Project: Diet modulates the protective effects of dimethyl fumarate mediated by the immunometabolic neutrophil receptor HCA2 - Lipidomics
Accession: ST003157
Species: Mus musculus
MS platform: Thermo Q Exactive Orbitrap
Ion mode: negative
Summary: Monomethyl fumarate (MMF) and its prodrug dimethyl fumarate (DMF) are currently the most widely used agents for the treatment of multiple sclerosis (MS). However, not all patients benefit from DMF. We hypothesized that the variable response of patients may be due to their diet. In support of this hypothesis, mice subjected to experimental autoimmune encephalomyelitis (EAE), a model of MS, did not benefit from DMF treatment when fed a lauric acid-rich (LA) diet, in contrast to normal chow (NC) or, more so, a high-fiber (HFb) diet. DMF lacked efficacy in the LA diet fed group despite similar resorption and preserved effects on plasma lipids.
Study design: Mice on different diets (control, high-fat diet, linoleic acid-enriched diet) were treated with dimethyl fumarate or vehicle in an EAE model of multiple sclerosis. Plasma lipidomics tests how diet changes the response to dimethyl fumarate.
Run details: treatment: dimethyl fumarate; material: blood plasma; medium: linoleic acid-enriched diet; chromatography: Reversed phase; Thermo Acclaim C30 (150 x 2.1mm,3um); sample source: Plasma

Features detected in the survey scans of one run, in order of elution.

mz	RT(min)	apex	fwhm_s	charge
361.165	18.70	7.8e5	15	1
293.177	18.70	1.8e5	18	1
408.908	18.70	6.7e4	20	-
472.835	18.70	5.6e4	18	-
679.570	18.70	4.9e4	10	-
743.602	18.70	4.6e4	12	-
966.785	18.70	4.4e4	22	1
1032.763	18.70	4.0e4	18	-
1037.835	18.70	3.9e4	18	-
940.772	18.70	3.8e4	21	1
814.674	18.74	1.1e5	16	1
991.797	18.74	1.0e5	33	-
452.925	18.77	3.5e5	20	1
466.940	18.77	1.5e5	18	-
378.155	18.77	1.4e5	18	1
582.883	18.77	3.8e4	20	-
510.884	18.82	1.9e5	20	1
316.949	18.82	1.8e5	20	-
384.937	18.82	1.8e5	20	-
598.856	18.82	1.6e5	20	-
394.892	18.82	1.4e5	20	-
666.845	18.82	1.2e5	13	1
521.916	18.82	9.4e4	20	1
612.872	18.82	8.5e4	20	-
1174.869	18.82	5.9e4	17	1
442.896	18.82	5.6e4	18	-
469.915	18.82	4.6e4	20	-
636.832	18.82	4.1e4	13	-
734.833	18.86	8.2e4	34	-
680.860	18.86	7.6e4	132	-
748.849	18.86	6.3e4	35	-
802.821	18.86	6.0e4	35	-
816.837	18.86	4.9e4	40	-
870.810	18.86	4.1e4	35	-
1032.812	18.86	4.0e4	11	1
710.672	18.90	1.1e5	13	1
680.662	18.90	9.3e4	10	1
694.677	18.90	8.2e4	12	1
664.666	18.90	5.0e4	17	1
981.419	18.90	4.1e4	10	1
